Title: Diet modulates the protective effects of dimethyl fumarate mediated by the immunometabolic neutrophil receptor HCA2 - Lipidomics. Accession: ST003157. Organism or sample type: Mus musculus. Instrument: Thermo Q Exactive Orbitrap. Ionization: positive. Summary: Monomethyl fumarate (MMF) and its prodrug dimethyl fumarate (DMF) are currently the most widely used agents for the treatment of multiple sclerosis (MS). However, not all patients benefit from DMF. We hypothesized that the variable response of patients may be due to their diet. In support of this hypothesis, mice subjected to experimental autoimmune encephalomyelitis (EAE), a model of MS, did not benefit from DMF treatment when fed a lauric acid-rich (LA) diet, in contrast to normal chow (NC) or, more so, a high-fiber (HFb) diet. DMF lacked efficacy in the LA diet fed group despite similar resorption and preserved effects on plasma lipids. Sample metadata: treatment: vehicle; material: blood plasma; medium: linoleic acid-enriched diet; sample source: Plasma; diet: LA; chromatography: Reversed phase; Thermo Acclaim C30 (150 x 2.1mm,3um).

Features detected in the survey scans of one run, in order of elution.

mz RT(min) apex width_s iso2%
717.599 18.67 1.9e8 16 14
1407.255 18.67 1.9e8 9 47
439.377 18.67 1.7e8 12 5
743.614 18.67 1.5e8 15 13
1433.270 18.67 1.5e8 9 51
1459.285 18.67 3.6e7 12 61
493.424 18.71 2.8e7 15 -
549.487 18.71 1.6e7 12 -
1464.240 18.74 6.0e7 16 54
547.471 18.79 3.9e7 11 -
764.675 18.83 3.3e8 12 15
769.630 18.83 1.0e8 12 14
519.440 18.83 3.1e7 10 -
1490.257 18.83 2.2e7 11 55
790.691 18.86 3.6e7 14 25
1516.273 18.86 1.6e7 8 59
795.647 18.89 1.6e7 31 16
840.708 19.13 2.3e7 10 -
726.661 19.13 2.0e7 12 13
731.616 19.13 1.7e7 12 14
845.663 19.13 1.6e7 11 -
866.724 19.13 1.4e7 12 21
821.663 19.39 1.9e7 9 -
847.679 19.39 1.5e7 10 18
816.707 19.43 3.1e7 11 -
842.722 19.43 2.4e7 25 -
766.691 19.52 1.8e9 11 15
495.440 19.52 3.1e8 13 6
549.487 19.52 2.5e8 11 -
467.408 19.52 2.4e8 13 6
521.455 19.52 2.2e8 13 -
771.645 19.52 1.8e8 13 13
1494.287 19.52 1.7e8 13 51
1489.332 19.52 1.6e8 11 59
1520.303 19.52 1.0e8 16 59
1515.347 19.52 7.9e7 13 57
740.675 19.57 1.7e9 13 13
523.471 19.57 3.3e8 11 7
745.630 19.57 1.6e8 16 14
1468.272 19.57 1.4e8 11 49
1463.317 19.57 1.2e8 11 52
493.424 19.57 3.7e7 11 -
439.377 19.57 2.7e7 13 -
792.706 19.61 4.9e8 16 16
1546.318 19.61 4.2e7 13 57
547.471 19.61 3.0e7 13 -
1541.363 19.61 2.2e7 13 60
818.722 19.66 3.0e8 10 17
797.661 19.66 8.7e7 15 17
575.502 19.66 3.8e7 16 -
519.440 19.66 3.6e7 10 -
868.737 19.66 2.8e7 15 -
1572.334 19.66 2.3e7 12 57
601.518 19.66 1.7e7 10 -
823.677 19.70 5.3e7 18 18
894.754 19.87 4.1e7 14 -
899.709 19.87 1.9e7 14 -
920.770 19.91 3.5e7 19 -
780.708 19.91 3.3e7 11 17
754.692 19.91 3.2e7 14 14
806.723 19.91 1.8e7 14 18
759.647 19.91 1.6e7 14 13
785.663 19.91 1.6e7 11 15
844.739 19.96 9.6e7 22 -
849.694 19.96 3.6e7 24 -
946.786 20.01 2.7e7 17 -
875.709 20.05 4.2e7 17 -
870.754 20.10 9.9e7 20 -
901.725 20.10 3.3e7 11 21
799.677 20.20 1.4e8 14 16
825.693 20.20 1.1e8 19 -
1602.381 20.20 8.6e7 17 60
603.534 20.20 7.8e7 14 8
794.646 20.20 1.7e7 11 -
794.723 20.24 2.3e9 11 16
820.738 20.24 1.6e9 17 18
768.707 20.24 1.2e9 11 14
521.456 20.24 2.9e8 14 -
495.440 20.24 2.6e8 11 6
549.487 20.24 2.1e8 14 -
577.518 20.24 1.9e8 11 8
523.472 20.24 1.7e8 11 7
1571.412 20.24 1.5e8 11 60
551.503 20.24 1.3e8 17 8
1597.427 20.24 1.1e8 11 65
1576.366 20.24 1.1e8 11 58
1545.396 20.24 1.1e8 11 58
575.503 20.24 9.9e7 16 -
1550.350 20.24 8.2e7 11 56
773.662 20.24 7.9e7 16 16
1623.442 20.24 5.6e7 14 60
1519.380 20.24 4.8e7 8 59
1524.335 20.24 3.4e7 11 58
467.409 20.24 2.7e7 14 -
972.800 20.24 2.4e7 14 -
846.753 20.28 9.6e8 16 18
896.769 20.28 1.4e8 22 -
547.471 20.28 6.9e7 14 -
1628.397 20.28 4.2e7 17 70
1649.457 20.28 3.0e7 14 65
1675.472 20.28 1.6e7 13 61
1654.412 20.33 2.6e7 13 72
573.487 20.33 2.5e7 16 -
1680.427 20.33 1.9e7 14 61
884.769 20.33 1.4e7 19 -
851.708 20.37 8.4e7 19 -
922.785 20.42 2.3e8 19 -
948.800 20.42 2.1e8 14 -
927.740 20.42 3.9e7 16 -
953.755 20.42 3.4e7 14 -
834.754 20.47 9.3e7 19 -
808.739 20.47 7.3e7 14 17
839.710 20.47 2.0e7 14 15
813.694 20.47 1.8e7 14 17
872.770 20.51 5.9e8 22 -
877.725 20.51 9.6e7 16 -
860.770 20.51 6.6e7 14 -
782.723 20.51 4.1e7 11 14
898.785 20.55 6.3e8 17 -
903.740 20.55 9.8e7 14 -
974.816 20.55 8.0e7 11 -
936.800 20.55 1.8e7 11 -
924.801 20.60 4.6e8 19 -
929.755 20.60 6.5e7 11 23
886.785 20.60 2.7e7 25 -
1665.487 20.65 4.5e7 11 67
1691.501 20.65 2.1e7 11 -
848.770 20.69 3.6e9 14 19
829.798 20.69 1.0e9 11 16
549.487 20.69 4.4e8 14 -
523.472 20.69 2.0e8 14 8
1679.506 20.69 2.0e8 14 77
1653.491 20.69 1.8e8 11 68
570.547 20.69 1.8e8 11 -
853.725 20.69 1.3e8 16 -
604.538 20.69 8.3e7 14 -
828.792 20.69 6.5e7 11 -
1684.459 20.69 6.1e7 16 67
1658.443 20.69 5.3e7 14 -
1634.521 20.69 3.9e7 8 55
831.747 20.69 1.7e7 11 37
1755.536 20.69 1.6e7 16 -
1729.522 20.69 1.5e7 14 -
1639.472 20.69 1.4e7 17 -
874.786 20.74 2.7e9 16 20
822.755 20.74 1.8e9 14 18
796.739 20.74 4.9e8 14 17
575.503 20.74 3.2e8 16 -
1705.521 20.74 1.3e8 14 73
1627.475 20.74 8.8e7 11 72
551.504 20.74 6.8e7 16 8
827.710 20.74 6.3e7 16 18
1710.474 20.74 5.0e7 16 68
912.800 20.74 3.5e7 16 -
1632.428 20.74 2.8e7 11 64
495.440 20.74 2.3e7 14 -
857.759 20.74 2.0e7 14 -
521.456 20.74 1.6e7 14 -
1603.466 20.74 1.5e7 11 -
950.817 20.79 2.9e8 14 -
879.740 20.79 1.1e8 16 -
601.519 20.79 1.1e8 14 -
1731.536 20.79 6.9e7 14 74
1736.488 20.79 3.4e7 16 74
801.694 20.79 1.8e7 19 -
955.771 20.79 1.6e7 14 -
874.716 20.79 1.4e7 16 -
976.832 20.83 3.5e7 16 -
1762.503 20.83 2.0e7 16 63
938.816 20.83 1.7e7 14 -
688.602 20.87 2.9e7 13 15
900.801 20.92 1.6e9 16 -
926.816 20.92 1.2e9 11 -
862.786 20.92 3.6e8 11 17
888.802 20.92 1.5e8 11 20
905.756 20.92 1.3e8 13 -
836.770 20.92 1.1e8 11 19
931.771 20.92 9.4e7 14 -
627.534 20.92 4.0e7 11 -
563.503 20.92 2.8e7 11 -
1783.566 20.92 2.7e7 14 90
1809.583 20.92 2.6e7 8 86
867.741 20.92 2.5e7 11 -
1788.522 20.92 2.5e7 8 81
589.519 20.92 2.3e7 11 -
883.776 20.92 2.1e7 8 -
1814.535 20.92 1.9e7 11 83
952.832 20.97 3.1e8 11 -
978.847 20.97 5.1e7 14 26
810.755 20.97 3.9e7 14 16
914.816 20.97 3.7e7 14 -
957.788 20.97 2.9e7 14 -
754.728 20.97 2.1e7 8 -
714.619 21.01 9.2e8 11 15
907.771 21.01 2.1e8 18 -
697.592 21.01 2.1e7 8 -
902.817 21.06 2.3e9 16 21
603.535 21.06 7.2e8 13 9
1573.385 21.06 1.5e7 11 79
876.803 21.10 7.5e9 13 19
